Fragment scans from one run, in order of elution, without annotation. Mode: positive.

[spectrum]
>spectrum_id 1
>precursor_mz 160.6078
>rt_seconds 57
81.049/13
99.053/6
106.023/11
110.070/53
112.010/7
112.075/9
115.048/11
117.060/15
118.067/10
122.073/8
130.058/8
138.067/6
144.081/100
145.080/13
155.061/8
155.094/19
158.959/7
159.090/10

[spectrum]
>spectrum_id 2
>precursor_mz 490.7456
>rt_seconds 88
84.044/1
84.081/4
110.071/10
116.070/13
129.102/7
176.119/2
217.133/2
226.119/2
229.153/1
244.130/5
245.129/1
289.161/2
303.155/1
341.189/2
360.688/100
361.189/39
361.690/9
488.248/1

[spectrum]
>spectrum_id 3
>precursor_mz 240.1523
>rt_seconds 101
86.096/100
87.102/26
93.045/23
105.068/15
110.069/72
116.068/34
121.039/12
138.063/20
142.102/11
155.096/11
156.077/25
166.059/46
178.134/21
215.102/12
217.109/11
223.153/18
234.113/15
234.125/17

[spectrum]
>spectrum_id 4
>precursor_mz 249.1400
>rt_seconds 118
86.094/13
87.054/12
88.040/17
109.078/10
127.086/78
128.088/10
138.067/13
155.081/100
176.046/10
183.148/21
184.161/10
185.132/10
186.127/11
190.130/10
213.083/23
235.124/10
239.109/10
241.167/12

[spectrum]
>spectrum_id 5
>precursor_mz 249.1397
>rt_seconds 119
86.095/18
88.041/10
112.086/9
114.061/12
116.074/20
120.077/13
127.086/52
128.090/11
129.104/11
133.059/15
155.082/100
156.083/26
169.117/10
207.090/11
213.087/35
225.124/10
230.115/22
240.168/21

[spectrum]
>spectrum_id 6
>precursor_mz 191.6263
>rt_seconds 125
81.041/4
83.059/6
86.056/2
86.096/88
87.100/8
93.044/5
110.070/100
111.052/3
111.074/7
132.104/6
138.067/13
140.086/2
149.082/2
155.081/3
156.076/8
166.061/7
168.094/3
178.138/4

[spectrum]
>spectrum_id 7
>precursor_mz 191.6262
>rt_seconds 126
81.046/4
83.059/6
86.096/63
87.097/4
93.045/5
96.063/1
110.071/100
111.074/4
121.036/1
132.100/1
133.101/1
138.066/10
156.074/4
166.061/7
167.066/1
168.098/1
178.137/5
179.134/1

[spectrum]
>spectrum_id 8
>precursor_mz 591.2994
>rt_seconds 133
110.071/15
116.071/10
166.061/8
213.124/100
214.127/10
235.119/10
263.139/8
266.126/8
269.107/21
328.225/6
363.179/8
380.172/10
397.167/12
471.244/6
485.242/21
485.743/13
533.767/7
591.299/16

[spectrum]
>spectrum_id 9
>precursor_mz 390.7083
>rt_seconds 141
84.071/44
86.087/9
110.059/6
116.056/6
129.087/16
130.035/12
147.060/27
169.115/5
181.113/6
183.128/20
197.106/6
197.142/6
211.121/10
227.077/10
244.102/100
245.104/11
341.216/15
373.141/5

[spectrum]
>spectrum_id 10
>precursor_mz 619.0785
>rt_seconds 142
104.016/2
120.040/4
126.011/2
130.005/4
147.026/10
206.029/5
213.050/2
227.025/4
244.046/34
245.047/4
251.035/8
279.019/6
341.065/100
342.067/18
343.068/2
376.040/4
616.116/2
619.080/3

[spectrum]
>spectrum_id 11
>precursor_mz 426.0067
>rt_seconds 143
83.022/4
91.012/4
116.017/81
117.019/4
118.994/7
120.025/88
121.028/8
136.013/98
137.016/10
139.059/20
167.040/8
195.023/27
215.040/5
279.006/13
283.014/100
284.017/17
310.996/22
312.000/4

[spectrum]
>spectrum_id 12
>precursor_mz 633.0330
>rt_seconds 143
84.005/16
86.057/14
101.024/46
120.025/55
147.992/8
181.014/8
233.058/26
245.001/100
246.003/12
261.041/18
341.025/10
350.010/8
354.998/15
355.984/9
373.002/19
389.040/82
390.042/19
633.034/23

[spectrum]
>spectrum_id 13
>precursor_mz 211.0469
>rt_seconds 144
86.057/15
87.060/1
98.015/5
99.017/1
113.020/1
114.038/3
127.028/1
138.063/6
139.065/1
152.995/1
154.002/12
155.008/1
155.083/3
167.077/1
183.065/11
184.068/1
194.030/1
211.047/100

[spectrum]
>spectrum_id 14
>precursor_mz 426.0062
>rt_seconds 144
83.022/4
91.011/3
116.017/80
117.020/3
118.994/6
120.025/90
121.028/7
136.013/92
137.016/8
139.059/12
167.041/5
195.023/19
215.041/2
279.005/13
283.013/100
284.017/15
310.996/21
311.999/4

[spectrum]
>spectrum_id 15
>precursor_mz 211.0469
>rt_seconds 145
86.056/17
87.060/1
98.015/4
110.013/1
113.019/1
114.038/3
127.027/1
138.064/6
152.993/1
154.003/11
155.008/2
155.084/3
166.044/1
167.081/1
183.065/10
184.065/1
194.028/1
211.047/100

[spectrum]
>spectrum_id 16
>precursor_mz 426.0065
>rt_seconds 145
86.057/8
116.017/71
120.025/89
128.048/15
129.043/7
136.012/100
137.016/7
139.059/28
167.005/7
167.041/15
195.023/39
213.026/7
215.040/39
272.034/13
279.007/13
283.014/93
284.016/13
310.996/21

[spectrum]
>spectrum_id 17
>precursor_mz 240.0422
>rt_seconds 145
83.022/8
86.057/100
87.060/10
95.016/10
110.020/88
116.017/55
117.020/8
122.017/6
138.001/5
165.984/28
166.986/5
178.051/26
179.055/5
190.045/5
223.053/42
224.061/6
234.016/25
240.043/6

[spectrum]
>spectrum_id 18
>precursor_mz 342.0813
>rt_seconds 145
86.057/16
98.015/1
116.017/1
125.997/2
132.040/1
183.065/8
199.090/4
211.047/10
212.050/1
227.071/2
229.049/100
230.051/10
231.055/2
342.081/20

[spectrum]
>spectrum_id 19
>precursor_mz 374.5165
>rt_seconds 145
84.005/11
84.042/13
86.056/11
102.007/8
104.005/12
120.025/14
122.004/7
129.043/12
130.026/7
147.045/16
167.005/66
185.007/33
214.986/11
217.034/20
226.051/10
232.988/39
244.053/100
245.035/13

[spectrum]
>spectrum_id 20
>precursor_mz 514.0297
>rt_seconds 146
116.017/11
120.025/4
127.028/3
155.010/7
173.012/22
174.015/2
217.034/7
229.050/2
245.016/8
246.019/1
270.021/100
271.023/13
272.023/2
342.024/1
399.019/3
417.023/6
418.023/1
514.029/16

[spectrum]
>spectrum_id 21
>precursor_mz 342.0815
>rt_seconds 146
86.057/18
98.015/2
110.022/2
116.016/4
120.024/1
125.997/2
132.041/2
142.057/2
181.013/1
183.067/13
199.089/4
211.046/16
212.048/2
227.070/2
229.049/100
230.052/12
231.058/2
342.082/21

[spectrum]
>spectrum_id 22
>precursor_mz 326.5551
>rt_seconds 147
84.005/5
86.056/30
115.033/2
129.989/12
147.008/23
169.056/21
185.080/38
186.082/4
191.059/4
197.037/17
198.034/2
211.047/3
213.062/17
214.065/3
226.998/16
244.017/100
245.021/10
310.070/15

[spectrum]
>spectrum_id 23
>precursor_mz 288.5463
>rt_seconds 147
83.022/3
86.057/27
87.059/2
93.002/2
110.020/100
111.023/6
116.017/76
117.020/4
138.002/3
161.036/3
178.052/24
179.054/2
183.064/4
206.035/3
223.053/40
224.056/4
251.035/49
252.037/5

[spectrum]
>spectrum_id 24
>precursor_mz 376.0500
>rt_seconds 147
84.041/3
86.057/30
103.006/3
116.017/92
117.020/4
120.025/100
121.028/8
156.008/2
229.050/9
233.058/88
234.061/11
243.023/3
252.022/2
261.040/32
262.040/4
312.018/3
315.026/10
339.015/2

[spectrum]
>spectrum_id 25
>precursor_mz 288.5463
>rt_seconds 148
83.021/2
86.057/30
93.001/2
95.016/2
110.020/100
111.022/5
116.017/84
117.019/5
138.003/4
161.035/4
178.052/20
183.065/4
206.035/2
211.048/2
223.053/44
224.055/5
251.035/53
252.037/6

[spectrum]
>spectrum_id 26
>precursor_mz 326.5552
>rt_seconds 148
86.057/77
120.010/22
128.048/65
129.991/19
147.009/23
169.055/18
185.080/45
195.020/11
197.038/11
200.047/18
213.026/17
213.061/14
217.020/15
226.998/17
244.018/100
245.018/11
310.071/18
325.035/9

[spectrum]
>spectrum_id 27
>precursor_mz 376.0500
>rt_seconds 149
84.041/5
86.057/30
103.007/3
116.017/84
117.020/3
120.025/100
121.028/9
136.014/2
229.050/6
233.057/68
234.060/8
252.021/2
261.039/26
262.042/3
263.019/3
312.015/2
315.026/8
316.026/2

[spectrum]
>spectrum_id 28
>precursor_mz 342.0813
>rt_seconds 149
86.056/51
102.007/3
116.017/4
133.000/6
183.065/12
185.079/19
199.089/4
211.047/17
212.989/11
213.062/12
215.039/12
229.049/100
230.008/10
230.051/11
231.061/5
243.022/22
244.024/4
342.081/24

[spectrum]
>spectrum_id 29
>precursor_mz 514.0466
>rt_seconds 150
116.017/11
120.025/4
127.028/4
155.011/8
159.003/6
173.012/20
186.984/7
213.025/3
217.034/7
229.049/100
230.052/11
241.006/3
245.016/6
270.021/83
271.024/10
286.007/4
328.073/4
417.021/5

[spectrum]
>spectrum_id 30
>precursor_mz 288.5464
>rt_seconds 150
86.056/31
95.016/4
110.020/100
111.022/8
116.017/92
117.018/5
120.025/3
128.049/17
129.991/4
138.000/4
178.053/20
183.066/5
201.031/3
219.008/6
223.052/48
224.053/7
251.032/43
252.039/7

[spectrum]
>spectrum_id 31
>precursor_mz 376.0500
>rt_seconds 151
86.057/78
116.017/100
120.025/90
121.028/10
167.004/11
173.049/10
174.990/7
201.030/6
212.006/26
229.050/28
233.057/84
234.061/13
244.018/12
244.053/6
261.040/33
262.041/6
263.021/10
315.024/9

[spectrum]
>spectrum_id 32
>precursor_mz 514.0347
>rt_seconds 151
86.056/7
110.019/4
116.017/16
120.025/8
127.029/5
129.042/4
155.010/8
159.003/5
173.012/32
213.025/4
217.034/12
229.049/50
230.053/4
245.018/8
270.021/100
271.023/14
417.022/8
514.028/27

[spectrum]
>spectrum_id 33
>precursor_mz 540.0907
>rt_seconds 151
86.056/30
98.014/9
125.997/14
183.065/56
184.068/6
211.047/76
212.051/9
213.027/10
215.040/5
229.049/6
233.043/7
308.055/10
312.047/5
330.051/29
421.089/9
427.059/100
428.061/24
540.091/88

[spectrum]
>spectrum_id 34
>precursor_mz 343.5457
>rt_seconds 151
86.057/8
112.035/13
120.025/8
127.028/9
142.033/34
155.010/5
156.023/17
157.036/5
169.030/17
183.065/6
185.079/9
186.050/12
197.013/6
214.031/34
217.034/6
229.050/100
230.052/11
311.040/8

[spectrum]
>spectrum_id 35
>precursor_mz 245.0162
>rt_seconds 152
98.015/3
103.007/2
111.977/1
120.025/37
121.026/3
125.015/2
130.987/2
137.004/1
148.009/1
152.998/5
154.003/43
155.005/4
172.033/9
173.035/1
217.033/11
218.038/3
227.998/1
245.016/100

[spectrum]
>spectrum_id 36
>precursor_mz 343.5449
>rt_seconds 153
86.056/26
112.035/22
116.017/13
120.026/15
127.027/22
132.041/13
142.033/28
155.009/13
156.023/18
169.031/27
185.079/10
186.048/19
197.013/15
214.033/42
217.032/9
229.049/100
230.052/18
311.040/10

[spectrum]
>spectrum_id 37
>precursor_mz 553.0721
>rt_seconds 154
86.055/5
98.013/1
125.995/2
141.035/3
155.044/5
183.026/3
195.020/1
200.045/13
201.044/1
213.022/1
228.026/6
229.046/34
230.049/4
325.033/5
326.053/100
327.055/17
328.059/2
553.072/1

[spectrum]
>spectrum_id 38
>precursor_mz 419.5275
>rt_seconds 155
86.055/8
116.016/5
120.023/8
127.027/9
132.997/7
155.008/29
183.062/15
212.986/12
217.031/25
230.004/100
231.006/8
245.012/14
252.015/10
337.063/34
338.068/7
365.045/34
366.045/7
399.013/13

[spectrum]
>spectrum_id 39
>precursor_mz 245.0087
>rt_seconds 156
91.009/2
98.012/11
99.013/1
103.005/1
120.022/46
121.024/4
125.010/2
126.018/1
130.986/2
148.003/1
152.991/4
153.998/27
155.000/3
164.013/1
172.027/4
217.028/8
218.029/2
245.008/100

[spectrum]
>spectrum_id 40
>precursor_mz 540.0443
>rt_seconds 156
86.054/42
120.006/32
173.044/49
183.060/27
200.042/70
201.026/19
211.042/19
215.034/100
226.008/45
228.022/21
308.046/16
324.021/17
330.041/16
339.996/40
427.047/97
428.049/23
431.034/23
453.025/30

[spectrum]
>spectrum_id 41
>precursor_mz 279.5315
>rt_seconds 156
86.053/16
87.056/3
103.003/6
120.021/100
121.022/8
125.994/3
135.042/6
166.006/22
167.009/4
169.050/5
171.064/23
180.011/3
182.029/7
183.041/19
197.030/6
199.047/26
263.010/9
264.014/2

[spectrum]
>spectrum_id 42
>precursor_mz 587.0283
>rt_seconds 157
86.054/12
116.013/11
120.022/19
127.024/33
136.008/15
155.004/29
183.059/27
211.039/14
213.018/36
217.027/12
229.042/88
286.035/100
287.039/16
326.047/28
360.015/15
383.040/13
433.027/11
587.030/38

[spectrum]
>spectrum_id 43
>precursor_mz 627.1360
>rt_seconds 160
120.040/9
127.043/15
155.029/27
183.087/5
217.060/18
218.064/4
229.076/49
230.080/6
244.046/5
245.046/8
286.079/18
360.069/6
361.070/4
383.099/85
384.102/20
399.067/4
530.117/7
627.137/100

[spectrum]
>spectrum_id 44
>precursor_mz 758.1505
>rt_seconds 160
120.039/15
127.043/20
155.029/22
199.040/40
217.060/43
227.026/43
229.040/23
229.077/92
245.046/26
326.097/17
344.064/94
345.066/19
530.115/49
531.118/24
588.103/100
589.107/32
756.146/30
758.151/99

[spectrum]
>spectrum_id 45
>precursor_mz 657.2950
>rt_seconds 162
120.061/3
169.107/3
171.122/10
195.082/4
199.114/9
213.091/3
229.118/3
263.099/37
264.102/6
298.167/3
360.136/100
361.138/21
362.141/3
395.203/3
427.188/7
459.187/15
460.190/3
657.296/15

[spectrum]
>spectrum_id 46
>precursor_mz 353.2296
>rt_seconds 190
125.075/4
143.995/6
146.067/3
149.055/3
161.002/3
179.126/4
197.139/7
205.041/3
239.014/3
267.113/5
268.003/4
287.111/3
288.181/3
294.033/4
308.201/3
345.120/3
351.208/32
353.230/100

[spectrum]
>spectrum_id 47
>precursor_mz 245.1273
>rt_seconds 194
83.021/6
86.090/6
93.067/6
98.062/10
99.061/7
120.077/7
121.082/5
124.954/5
125.092/5
153.066/8
154.074/11
170.086/6
172.107/5
189.181/5
205.044/6
217.132/11
227.131/7
245.131/100

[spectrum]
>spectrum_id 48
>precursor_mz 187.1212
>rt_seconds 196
86.093/9
91.054/11
107.052/7
109.998/10
112.080/7
115.954/7
119.074/11
127.097/7
142.064/9
144.992/11
145.106/15
146.055/24
150.956/19
157.070/10
163.114/6
168.123/7
173.077/15
187.124/100

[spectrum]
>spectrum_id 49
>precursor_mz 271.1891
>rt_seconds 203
86.093/15
88.075/36
90.947/12
102.087/15
111.082/14
133.094/15
135.083/12
136.936/13
137.101/14
185.134/14
195.145/45
211.152/18
230.244/27
254.255/14
255.160/38
255.950/15
256.266/40
271.192/100

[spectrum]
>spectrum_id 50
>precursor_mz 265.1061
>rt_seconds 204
103.052/9
112.057/4
120.084/8
123.045/4
136.052/5
137.077/5
140.046/5
151.122/4
183.032/4
200.050/4
210.121/6
224.960/4
226.945/4
238.103/4
244.172/4
253.139/5
263.123/4
265.105/100

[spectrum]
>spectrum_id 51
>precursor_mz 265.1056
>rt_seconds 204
96.048/6
110.067/6
121.080/4
164.109/4
168.065/5
170.066/5
176.016/6
178.159/5
184.062/5
193.085/9
196.130/4
197.012/4
208.044/4
210.108/18
211.151/4
217.132/6
263.159/4
265.105/100

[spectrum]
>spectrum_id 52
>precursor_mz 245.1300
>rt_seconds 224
98.057/38
120.081/100
121.085/15
148.066/11
151.016/13
153.068/18
154.074/52
165.031/10
169.048/10
171.968/16
172.103/13
188.974/10
189.083/12
198.134/12
215.979/22
223.008/9
234.089/12
245.132/90

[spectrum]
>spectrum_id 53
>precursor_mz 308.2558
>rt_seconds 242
161.097/97
164.982/75
167.102/56
171.138/62
196.862/62
198.025/56
200.848/66
220.048/56
232.076/91
246.078/56
257.085/62
274.125/44
277.804/72
278.017/100
284.074/66
303.088/100

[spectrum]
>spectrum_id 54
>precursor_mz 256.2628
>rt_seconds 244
81.069/57
136.008/57
171.115/27
178.943/55
195.113/73
197.124/100
198.129/55
206.927/57
211.030/77
211.145/39
232.858/45
234.003/61

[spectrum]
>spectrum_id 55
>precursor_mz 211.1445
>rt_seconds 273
86.097/20
98.052/3
99.063/4
114.091/7
115.101/3
127.086/8
137.065/3
139.130/4
140.136/4
154.070/8
155.076/4
170.917/5
183.151/3
185.131/3
193.023/4
193.192/3
194.052/3
211.145/100

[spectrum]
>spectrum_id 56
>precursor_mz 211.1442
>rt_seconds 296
84.959/6
86.088/8
97.079/6
98.059/5
98.904/4
114.091/16
115.963/6
137.067/8
138.126/6
147.988/6
154.071/7
155.155/12
164.989/5
183.141/4
188.960/4
192.981/5
195.176/4
211.146/100

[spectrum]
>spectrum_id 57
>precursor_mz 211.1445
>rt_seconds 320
86.093/10
98.056/8
112.074/6
125.076/5
130.059/5
138.131/7
139.130/5
140.142/6
145.999/4
154.073/14
155.077/6
155.156/6
166.982/4
168.150/5
176.098/6
183.153/9
196.057/7
211.146/100

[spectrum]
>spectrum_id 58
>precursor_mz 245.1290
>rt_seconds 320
98.061/14
112.986/6
113.035/11
145.964/10
153.064/9
154.073/7
157.021/10
189.011/10
190.000/13
202.009/13
205.083/14
216.056/8
229.058/11
245.132/100

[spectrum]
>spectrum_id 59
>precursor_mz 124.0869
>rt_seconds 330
84.959/8
124.087/100

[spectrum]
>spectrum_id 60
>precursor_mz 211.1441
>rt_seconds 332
84.957/8
86.085/6
86.099/16
98.059/16
100.074/5
125.092/4
138.128/6
139.129/6
142.967/4
154.064/4
157.062/4
166.119/5
167.079/6
168.867/4
183.037/7
183.154/6
194.113/6
211.146/100

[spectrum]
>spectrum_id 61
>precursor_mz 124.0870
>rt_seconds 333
95.049/7
96.045/7
99.946/5
100.026/10
124.088/100

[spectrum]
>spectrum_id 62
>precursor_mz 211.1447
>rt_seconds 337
86.093/25
98.059/8
114.091/10
124.042/5
135.093/5
138.142/3
139.038/5
154.073/3
166.114/5
183.152/7
184.141/5
194.118/5
209.077/4
211.145/100

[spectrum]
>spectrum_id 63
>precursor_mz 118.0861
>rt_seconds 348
76.930/5
104.936/14
118.084/100

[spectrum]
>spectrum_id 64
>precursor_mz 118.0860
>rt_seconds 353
88.005/13
118.086/100

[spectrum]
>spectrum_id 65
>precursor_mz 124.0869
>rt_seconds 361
79.054/4
83.060/11
100.025/3
106.074/4
106.090/6
107.055/8
115.962/6
124.088/100

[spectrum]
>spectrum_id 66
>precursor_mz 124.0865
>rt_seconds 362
95.056/10
105.040/10
112.952/10
115.007/8
124.088/100

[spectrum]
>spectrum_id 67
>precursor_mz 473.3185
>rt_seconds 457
82.945/7
129.068/10
147.118/11
155.024/9
173.038/26
249.067/72
263.138/8
305.128/28
305.815/8
306.133/10
359.693/8
361.194/85
362.197/15
413.268/7
417.255/100
418.266/13
419.242/14
473.321/65

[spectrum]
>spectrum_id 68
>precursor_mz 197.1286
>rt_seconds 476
98.058/14
100.077/10
120.081/16
122.056/9
124.118/11
154.960/6
158.936/7
197.130/100

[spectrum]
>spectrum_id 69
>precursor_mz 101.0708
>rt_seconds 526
100.059/7
100.077/10
101.070/100

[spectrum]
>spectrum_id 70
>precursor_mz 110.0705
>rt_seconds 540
79.004/12
88.004/23
88.061/6
97.006/23
100.011/14
106.015/10
110.068/100

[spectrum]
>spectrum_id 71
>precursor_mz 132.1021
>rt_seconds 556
84.983/27
86.099/100
89.005/21
92.906/15
98.007/52
98.081/10
106.018/20
109.023/25
112.014/32
121.966/55
123.953/16
123.977/29
132.105/88

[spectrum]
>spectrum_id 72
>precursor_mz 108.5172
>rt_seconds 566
88.003/100

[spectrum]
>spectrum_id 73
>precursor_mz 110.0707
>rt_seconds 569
87.005/15
88.003/82
93.043/13
97.009/37
98.003/18
106.014/14
110.069/100

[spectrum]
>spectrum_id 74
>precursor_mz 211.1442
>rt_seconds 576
86.095/16
97.101/9
99.047/6
100.096/8
114.093/7
134.038/6
137.081/9
151.062/5
154.072/10
166.125/15
168.071/8
172.079/9
183.148/7
188.924/6
211.145/100

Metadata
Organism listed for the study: Homo sapiens
Mass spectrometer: maXis
This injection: material: culture supernatant; strain: Bacteroides fragilis CL07T00C01; medium: tryptic soy broth; extract: SPE, 100% methanol elution; method: C18 reverse phase, positive ESI, maXis Impact HD; setting: anaerobic
Title: HMP cultures full set
